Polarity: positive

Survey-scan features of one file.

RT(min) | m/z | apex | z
1.64 | 112.958 | 7.1e0 | -
1.65 | 102.013 | 3.0e0 | -
1.65 | 112.014 | 3.0e0 | -
1.66 | 323.084 | 1.6e1 | -
1.66 | 427.090 | 4.1e0 | -
1.67 | 153.123 | 4.1e0 | -
1.67 | 696.053 | 3.0e0 | -
1.67 | 275.996 | 1.4e1 | -
1.67 | 115.963 | 5.1e0 | -
1.68 | 322.581 | 2.0e1 | -
1.68 | 203.969 | 6.7e0 | -
1.69 | 121.067 | 2.1e1 | -
1.69 | 127.040 | 2.1e1 | -
1.69 | 229.957 | 8.1e0 | -
1.70 | 145.931 | 1.1e1 | -
1.70 | 129.041 | 4.1e0 | -
1.70 | 200.021 | 3.7e0 | -
1.72 | 163.108 | 9.1e0 | -
1.72 | 118.944 | 8.1e0 | -
1.72 | 114.077 | 5.1e0 | -
1.73 | 143.034 | 2.4e1 | -
1.73 | 147.043 | 1.1e1 | -
1.73 | 115.039 | 1.1e1 | -
1.75 | 556.129 | 8.1e0 | -
1.76 | 145.958 | 8.4e0 | -
1.76 | 135.950 | 8.1e0 | -
1.77 | 130.969 | 3.0e1 | -
1.77 | 229.964 | 3.0e0 | -
1.78 | 128.952 | 2.8e1 | -
1.78 | 308.088 | 8.1e0 | -
1.79 | 303.899 | 5.1e0 | -
1.80 | 190.071 | 1.5e1 | -
1.80 | 212.059 | 4.1e0 | -
1.81 | 696.079 | 2.1e1 | -
1.81 | 385.106 | 1.8e1 | -
1.81 | 349.053 | 1.2e1 | -
1.81 | 323.590 | 1.1e1 | -
1.82 | 148.065 | 9.1e0 | -
1.83 | 395.964 | 3.0e0 | -
1.84 | 114.054 | 8.1e0 | -
1.84 | 114.082 | 8.6e0 | -
1.87 | 119.052 | 3.7e1 | -
1.88 | 485.107 | 3.1e1 | -
1.88 | 241.153 | 2.8e1 | -
1.89 | 269.165 | 4.3e1 | -
1.89 | 213.982 | 3.2e1 | -
1.89 | 275.565 | 2.0e1 | -
1.89 | 137.083 | 2.0e1 | -
1.89 | 217.961 | 4.4e1 | -
1.91 | 159.029 | 1.5e1 | -
1.91 | 163.101 | 6.1e0 | -
1.93 | 169.014 | 3.9e1 | -
1.94 | 141.959 | 4.4e1 | -
1.95 | 159.038 | 6.4e0 | -
1.96 | 636.074 | 1.0e1 | -
1.97 | 260.163 | 3.4e1 | -
1.97 | 275.891 | 4.1e0 | -
1.98 | 143.957 | 1.0e1 | -
1.99 | 121.069 | 1.6e1 | -
1.99 | 145.050 | 3.0e0 | -
2.00 | 219.134 | 2.4e1 | -
2.00 | 102.015 | 6.1e0 | -
2.00 | 114.970 | 1.5e1 | -
2.00 | 114.079 | 7.1e0 | -
2.01 | 158.006 | 1.4e1 | -
2.02 | 112.958 | 7.1e0 | -
2.03 | 113.969 | 3.5e1 | -
2.03 | 145.928 | 1.2e1 | -
2.04 | 116.071 | 2.7e1 | -
2.04 | 148.065 | 8.1e0 | -
2.05 | 307.080 | 1.7e1 | -
2.07 | 322.088 | 1.4e1 | -
2.07 | 208.942 | 5.1e0 | -
2.09 | 156.964 | 7.1e0 | -
2.10 | 158.001 | 1.6e1 | -
2.10 | 241.157 | 1.4e1 | -
2.10 | 100.508 | 4.1e0 | -
2.11 | 145.927 | 1.3e1 | -
2.11 | 110.018 | 5.1e0 | -
2.11 | 142.959 | 5.1e0 | -
2.13 | 184.061 | 2.9e1 | -
2.14 | 114.978 | 9.6e0 | -
2.14 | 111.984 | 8.2e0 | -
2.16 | 130.966 | 4.0e1 | -
2.16 | 186.953 | 2.2e1 | -
2.16 | 140.962 | 3.0e0 | -
2.16 | 478.111 | 3.1e1 | -
2.17 | 117.932 | 1.0e1 | -
2.17 | 159.962 | 8.1e0 | -
2.18 | 132.097 | 1.1e1 | -
2.19 | 259.053 | 4.1e0 | -
2.19 | 303.882 | 3.0e0 | -
2.20 | 481.095 | 1.8e1 | -
2.20 | 175.086 | 1.1e1 | -
2.20 | 148.969 | 3.0e0 | -
2.21 | 158.007 | 1.4e1 | -
2.21 | 114.974 | 9.1e0 | -
2.22 | 111.021 | 2.0e1 | -
2.22 | 202.956 | 1.0e1 | -
2.22 | 182.966 | 9.1e0 | -
